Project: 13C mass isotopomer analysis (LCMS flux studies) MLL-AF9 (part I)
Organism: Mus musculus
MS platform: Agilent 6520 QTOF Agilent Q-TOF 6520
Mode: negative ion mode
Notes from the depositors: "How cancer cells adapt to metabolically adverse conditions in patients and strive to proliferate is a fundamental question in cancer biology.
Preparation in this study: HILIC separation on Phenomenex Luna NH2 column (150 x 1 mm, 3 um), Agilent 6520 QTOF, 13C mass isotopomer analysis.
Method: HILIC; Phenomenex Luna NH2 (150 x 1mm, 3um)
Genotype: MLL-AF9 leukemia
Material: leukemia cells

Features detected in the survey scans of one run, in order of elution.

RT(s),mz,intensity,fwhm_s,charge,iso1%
1242,255.230,1.9e3,6,-,-
1244,195.032,1.3e3,71,-,-
1246,307.078,1.8e3,65,-,-
1246,329.091,1.6e3,11,-,-
1246,278.930,1.4e3,20,-,-
1250,439.875,1.4e3,53,-,-
1251,217.001,3.5e3,9,-,-
1252,249.036,2.4e3,73,-,-
1253,214.913,2.1e3,55,-,-
1258,501.261,1.3e3,12,-,-
1260,329.092,1.6e3,57,-,-
1261,255.232,1.9e3,90,-,-
1262,174.952,2.2e3,102,-,-
1263,130.888,1.3e3,73,-,-
1264,214.913,2.2e3,20,-,-
1266,335.901,1.6e3,49,-,-
1272,174.956,2.4e3,14,-,-
1273,670.224,1.4e3,115,-,-
1274,214.915,2.0e3,11,-,-
1277,503.275,1.8e3,30,-,-
1278,207.068,1.7e3,78,-,-
1278,275.936,1.7e3,6,-,-
1279,197.807,1.7e3,81,-,-
1284,277.931,1.3e3,60,-,-
1285,318.887,1.5e3,58,-,-
1287,515.279,1.4e3,8,-,-
1287,396.864,1.4e3,67,-,-
1293,214.912,2.3e3,19,-,-
1301,379.910,2.5e3,11,-,-
1301,307.078,1.8e3,104,-,-
1302,636.244,1.2e3,91,-,-
1305,214.912,2.2e3,8,-,-
1305,143.107,1.3e3,21,-,-
1307,503.273,1.7e3,43,-,-
1312,434.891,2.0e3,202,-,-
1315,233.924,1.7e3,118,-,-
1316,379.907,2.7e3,271,-,-
1317,249.035,2.0e3,53,-,-
1317,277.933,1.3e3,9,-,-
1324,329.091,1.3e3,53,-,-
